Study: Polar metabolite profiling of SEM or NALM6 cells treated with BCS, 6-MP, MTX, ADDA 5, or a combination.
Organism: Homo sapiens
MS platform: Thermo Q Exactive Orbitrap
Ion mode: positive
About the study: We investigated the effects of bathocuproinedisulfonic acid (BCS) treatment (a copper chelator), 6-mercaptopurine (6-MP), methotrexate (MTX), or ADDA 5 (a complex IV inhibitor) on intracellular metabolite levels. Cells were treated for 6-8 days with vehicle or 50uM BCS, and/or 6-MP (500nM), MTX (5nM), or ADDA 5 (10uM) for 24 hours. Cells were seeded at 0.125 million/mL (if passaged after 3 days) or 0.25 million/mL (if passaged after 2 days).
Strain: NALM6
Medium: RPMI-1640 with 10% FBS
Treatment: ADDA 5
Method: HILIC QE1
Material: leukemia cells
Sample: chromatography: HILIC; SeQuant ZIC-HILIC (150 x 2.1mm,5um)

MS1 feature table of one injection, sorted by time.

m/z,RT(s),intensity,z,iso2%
584.144,523,1.4e5,-,-
193.053,523,1.3e5,-,-
150.127,523,1.2e5,-,-
172.133,523,1.2e5,-,-
131.085,523,1.2e5,-,-
227.183,523,1.1e5,-,-
139.988,523,1.1e5,-,-
92.046,523,1.1e5,-,-
87.091,523,9.9e4,-,-
292.065,523,9.1e4,-,-
139.055,524,5.8e5,-,-
88.039,524,5.7e5,-,-
435.219,524,4.1e5,-,-
376.026,524,3.1e5,-,-
444.378,524,3.1e5,-,-
205.191,524,2.2e5,-,-
237.108,524,1.6e5,-,-
410.373,524,1.6e5,-,-
123.040,524,1.5e5,-,-
445.177,524,1.5e5,-,-
352.320,524,1.4e5,-,-
412.389,524,1.3e5,-,-
502.242,524,1.2e5,-,-
312.125,524,1.2e5,-,-
304.102,524,1.1e5,-,-
138.091,524,1.0e5,-,-
129.102,524,1.0e5,-,-
361.123,524,8.7e4,-,-
340.079,526,5.0e5,-,-
111.066,526,5.0e5,-,-
356.075,526,4.6e5,-,-
324.085,526,3.2e5,-,-
149.082,526,2.9e5,-,-
292.113,526,2.7e5,-,-
308.108,526,2.4e5,-,-
311.094,526,2.3e5,-,-
489.073,526,1.9e5,-,-
135.080,526,1.8e5,-,-
488.066,526,1.5e5,-,-
493.075,526,1.4e5,-,-
85.076,526,1.2e5,-,-
323.078,526,1.1e5,-,-
124.049,527,3.5e5,-,-
124.096,527,3.1e5,-,-
122.071,527,1.2e5,-,-
437.092,529,4.8e5,-,-
431.074,529,4.7e5,1,-
397.069,529,4.0e5,-,-
279.082,529,3.3e5,-,-
309.079,529,2.9e5,-,-
154.050,529,2.8e5,-,-
160.060,529,2.7e5,-,-
530.054,529,2.4e5,-,-
120.044,529,2.4e5,-,-
981.141,529,2.2e5,1,-
145.049,529,2.1e5,-,-
126.055,529,2.1e5,-,-
491.089,529,1.7e5,-,-
174.076,529,1.6e5,-,-
279.090,529,1.4e5,-,-
143.034,529,1.0e5,-,-
116.107,529,9.8e4,-,-
151.050,529,9.6e4,-,-
140.126,529,8.2e4,-,-
214.070,531,7.8e5,1,-
261.071,531,6.0e5,-,-
510.066,531,6.0e5,-,-
415.080,531,6.0e5,1,-
499.062,531,5.2e5,-,-
560.078,531,5.2e5,-,-
475.094,531,5.0e5,1,-
433.091,531,4.5e5,-,-
310.112,531,4.0e5,-,-
198.076,531,3.9e5,-,-
413.064,531,3.8e5,-,-
454.118,531,3.6e5,-,-
98.984,531,3.5e5,-,-
234.097,531,3.0e5,-,-
262.092,531,2.9e5,-,-
140.010,531,2.5e5,-,-
461.357,531,2.3e5,-,-
543.024,531,2.0e5,-,-
321.044,531,1.7e5,-,-
441.059,531,1.6e5,-,-
953.152,531,1.6e5,-,-
112.075,531,1.4e5,-,-
132.102,531,1.4e5,-,-
270.147,531,1.4e5,-,-
276.195,531,1.3e5,-,-
361.087,531,1.3e5,-,-
229.199,531,9.9e4,-,-
124.039,531,9.4e4,-,-
180.065,532,7.2e5,1,-
173.020,532,6.4e5,-,-
184.086,532,3.8e5,-,-
166.063,532,2.9e5,-,-
370.167,532,2.4e5,-,-
386.162,532,2.3e5,-,-
379.059,532,2.3e5,-,-
398.082,532,1.9e5,-,-
194.117,532,1.7e5,-,-
247.087,532,1.7e5,-,-
336.140,532,1.4e5,-,-
181.097,532,1.4e5,-,-
159.149,532,1.3e5,-,-
315.080,532,1.2e5,-,-
147.091,532,9.0e4,-,-
312.114,534,3.8e5,-,-
721.505,534,3.7e5,-,-
166.062,534,3.5e5,-,-
448.047,534,2.3e5,-,-
489.114,534,2.2e5,-,-
602.155,534,2.0e5,-,-
295.112,534,1.7e5,-,-
786.598,534,1.7e5,-,-
74.023,534,1.7e5,-,-
411.124,534,1.7e5,-,-
144.138,534,1.7e5,-,-
187.023,534,1.7e5,-,-
350.156,534,1.5e5,-,-
195.003,534,1.4e5,-,-
428.384,534,1.4e5,-,-
328.123,534,1.3e5,-,-
141.138,534,1.2e5,-,-
190.107,534,1.1e5,-,-
282.116,534,1.1e5,-,-
521.195,534,1.0e5,-,-
170.117,534,8.1e4,-,-
278.120,534,8.0e4,-,-
251.095,536,4.2e5,-,-
280.102,536,2.6e5,-,-
362.156,536,1.4e5,-,-
203.102,536,1.3e5,-,-
370.273,536,8.5e4,-,-
321.053,537,1.7e5,-,-
124.099,539,1.7e5,-,-
180.050,539,1.1e5,-,-
237.163,539,8.8e4,-,-
124.093,540,5.1e5,-,-
124.125,540,2.8e5,-,-
124.051,540,2.7e5,-,-
202.108,540,1.0e5,-,-
248.123,542,1.7e5,-,-
170.044,542,1.0e5,-,-
107.060,542,8.5e4,-,-
350.015,542,7.5e4,-,-
213.159,542,7.4e4,-,-
205.081,544,7.5e5,-,-
391.134,544,4.0e5,-,-
254.107,544,3.3e5,-,-
315.058,544,2.3e5,-,-
256.093,544,2.3e5,-,-
198.060,544,2.1e5,-,-
356.167,544,1.9e5,-,-
289.102,544,1.9e5,-,-
82.052,544,1.9e5,-,-
384.094,544,1.7e5,-,-
188.103,544,1.6e5,-,-
228.050,544,1.3e5,-,-
175.071,544,1.2e5,-,-
415.172,544,8.9e4,-,-
169.078,544,8.4e4,-,-
135.101,544,8.1e4,-,-
433.331,544,7.7e4,-,-
87.055,544,7.0e4,-,-
164.055,545,3.5e5,-,-
124.097,545,1.5e5,-,-
199.144,545,8.7e4,-,-
124.070,547,1.6e5,-,-
124.101,547,1.4e5,-,-
172.141,547,8.7e4,-,-
167.068,548,5.0e5,-,-
773.151,548,2.9e5,-,-
405.009,548,2.6e5,-,-
260.052,548,1.7e5,-,-
72.044,548,1.6e5,-,-
212.043,548,1.5e5,-,-
652.052,548,1.2e5,-,-
255.008,548,1.1e5,-,-
205.090,548,1.1e5,-,-
95.060,548,1.0e5,-,-
450.018,548,8.9e4,-,-
166.078,550,7.4e5,-,-
252.071,550,2.7e5,-,-
166.127,550,1.5e5,-,-
166.050,550,1.5e5,-,-
73.076,550,8.2e4,-,-
166.078,552,5.6e5,-,-
123.079,552,5.6e5,-,-
72.068,552,4.0e5,-,-
124.075,552,1.6e5,-,-
418.082,553,1.8e5,-,-
436.092,553,1.7e5,-,-
434.076,553,1.6e5,-,-
422.035,553,1.4e5,-,-
356.082,553,1.2e5,-,-
131.085,553,7.5e4,-,-
420.097,555,2.9e5,-,-
132.037,555,1.4e5,-,-
250.055,555,1.2e5,-,-
166.058,555,1.2e5,-,-
251.087,556,5.8e5,-,-
446.093,556,5.2e5,-,-
324.092,556,5.0e5,-,-
609.091,556,4.3e5,-,-
630.070,556,4.3e5,-,-
235.092,556,3.8e5,-,-
255.064,556,3.2e5,-,-
309.092,556,2.7e5,-,-
178.050,556,2.7e5,-,-
352.087,556,2.1e5,-,-
462.053,556,1.9e5,-,-
365.068,556,1.6e5,-,-
427.087,556,1.6e5,-,-
276.118,556,1.6e5,-,-
425.053,556,1.6e5,-,-
292.102,556,1.5e5,-,-
324.058,556,1.4e5,-,-
304.048,556,1.4e5,-,-
156.065,556,1.4e5,-,-
246.060,556,1.4e5,-,-
129.065,556,1.3e5,-,-
129.018,556,1.3e5,-,-
170.044,556,1.2e5,-,-
157.013,556,1.1e5,-,-
231.060,556,9.0e4,-,-
175.023,556,8.8e4,-,-
349.039,556,8.2e4,-,-
351.102,558,3.4e5,-,-
113.023,558,3.0e5,-,-
190.070,558,2.3e5,-,-
215.066,558,1.7e5,-,-
301.066,558,1.4e5,-,-
360.113,558,1.3e5,-,-
240.050,558,1.2e5,-,-
189.087,558,1.2e5,-,-
249.071,558,1.1e5,-,-
406.097,558,9.2e4,-,-
380.118,558,9.1e4,-,-
266.086,560,6.3e5,-,-
258.060,560,6.2e5,-,-
428.083,560,5.9e5,-,-
233.026,560,5.5e5,-,-
390.063,560,5.4e5,-,-
265.102,560,5.4e5,-,-
368.082,560,5.1e5,-,-
264.071,560,4.7e5,-,-
146.044,560,4.7e5,-,-
234.060,560,4.6e5,-,-
184.081,560,4.5e5,-,-
177.087,560,4.3e5,-,-
305.097,560,4.2e5,-,-
329.061,560,4.0e5,-,-
208.045,560,3.5e5,-,-
156.029,560,3.3e5,-,-
224.076,560,2.8e5,-,-
192.086,560,2.7e5,-,-
177.065,560,2.7e5,-,-
403.117,560,2.7e5,-,-
348.069,560,2.3e5,-,-
415.118,560,2.3e5,-,-
168.065,560,2.2e5,-,-
216.050,560,2.1e5,-,-
419.112,560,2.0e5,-,-
365.118,560,1.9e5,-,-
148.066,560,1.9e5,-,-
449.090,560,1.9e5,-,-
115.123,560,1.8e5,-,-
243.049,560,1.8e5,-,-
410.073,560,1.7e5,-,-
235.056,560,1.7e5,-,-
305.049,560,1.6e5,-,-
209.076,560,1.6e5,-,-
239.138,560,1.5e5,-,-
463.118,560,1.5e5,-,-
347.108,560,1.4e5,-,-
786.598,560,1.4e5,-,-
147.028,560,1.4e5,-,-
208.081,560,1.3e5,-,-
187.071,560,1.3e5,-,-
326.107,560,1.3e5,-,-
367.050,560,1.3e5,-,-
190.107,560,1.2e5,-,-
116.107,560,1.2e5,-,-
232.100,560,1.2e5,-,-
445.097,560,1.2e5,-,-
307.076,560,1.2e5,-,-
141.018,560,1.2e5,-,-
261.060,560,1.1e5,-,-
272.076,560,1.1e5,-,-
411.124,560,1.1e5,-,-
168.068,560,1.1e5,-,-
289.066,560,9.9e4,-,-
316.065,560,9.1e4,-,-
199.144,560,8.4e4,-,-
360.092,560,8.3e4,-,-
403.090,561,2.4e5,-,-
274.055,561,1.0e5,-,-
101.071,564,8.0e5,-,-
400.071,564,1.5e5,-,-
182.044,564,1.2e5,-,-
242.065,566,4.4e5,-,-
385.060,566,2.5e5,-,-
155.045,566,2.5e5,-,-
124.077,566,2.4e5,-,-
273.071,566,2.2e5,-,-
225.039,566,2.1e5,-,-
126.066,566,1.6e5,-,-
170.081,566,8.9e4,-,-
385.080,566,8.4e4,-,-
231.011,568,6.1e5,-,-
354.102,568,5.6e5,-,-
168.029,568,5.4e5,-,-
158.044,568,4.9e5,-,-
206.066,568,4.5e5,-,-
213.048,568,4.3e5,-,-
285.071,568,2.6e5,-,-
267.083,568,2.2e5,-,-
757.087,568,2.1e5,-,-
254.086,568,2.1e5,-,-
186.039,568,2.0e5,-,-
363.053,568,2.0e5,-,-
262.103,568,1.9e5,-,-
353.107,568,1.7e5,-,-
337.030,568,1.7e5,-,-
965.097,568,1.7e5,-,-
226.055,568,1.6e5,-,-
356.129,568,1.6e5,-,-
433.038,568,1.5e5,-,-
283.078,568,1.4e5,-,-
249.119,568,1.4e5,-,-
184.084,568,1.3e5,-,-
408.112,568,1.3e5,-,-
349.054,568,1.3e5,-,-
211.071,568,1.2e5,-,-
381.171,568,1.2e5,-,-
113.034,568,1.2e5,-,-
378.169,568,1.1e5,-,-
144.029,568,1.0e5,-,-
307.113,568,1.0e5,-,-
210.039,568,9.3e4,-,-
189.050,568,7.4e4,-,-
124.093,569,6.5e5,-,-
186.062,569,5.6e5,-,-
141.040,569,4.8e5,-,-
125.092,569,3.1e5,-,-
236.123,569,2.5e5,-,-
200.055,569,1.5e5,-,-
100.082,569,1.3e5,-,-
188.055,569,1.2e5,-,-
139.074,569,1.1e5,-,-
152.016,569,1.0e5,-,-
137.045,569,1.0e5,-,-
131.085,569,1.0e5,-,-
227.066,569,8.0e4,-,-
407.042,571,5.6e5,-,-
444.078,571,2.7e5,-,-
290.086,571,2.5e5,-,-
358.097,571,2.5e5,-,-
277.066,571,1.3e5,-,-
150.055,571,1.3e5,-,-
361.086,571,1.3e5,-,-
152.070,571,1.1e5,-,-
378.102,571,1.1e5,-,-
359.069,571,1.0e5,-,-
159.149,571,1.0e5,-,-
113.045,571,9.2e4,-,-
312.092,571,9.1e4,-,-
234.148,571,8.2e4,-,-
236.076,572,3.9e5,-,-
288.071,572,3.9e5,-,-
221.076,572,3.4e5,-,-
244.045,572,2.8e5,-,-
238.092,572,2.6e5,-,-
224.055,572,2.5e5,-,-
367.097,572,2.2e5,-,-
193.060,572,2.0e5,-,-
355.097,572,2.0e5,-,-
426.067,572,1.5e5,-,-
335.108,572,1.4e5,-,-
219.056,572,1.3e5,-,-
350.119,572,1.2e5,-,-
381.113,572,1.1e5,-,-
171.040,572,1.1e5,-,-
448.119,572,9.8e4,-,-
172.133,572,9.5e4,-,-
209.003,574,1.7e5,-,-
174.127,574,1.2e5,-,-
194.044,574,9.9e4,-,-
197.103,579,1.0e5,-,-
304.066,581,7.9e5,-,-
203.066,581,6.0e5,-,-
257.076,581,5.9e5,-,-
335.073,581,5.9e5,-,-
213.086,581,5.3e5,-,-
164.103,581,5.1e5,-,-
230.065,581,5.1e5,-,-
348.055,581,4.9e5,-,-
406.058,581,4.7e5,-,-
401.103,581,4.7e5,-,-
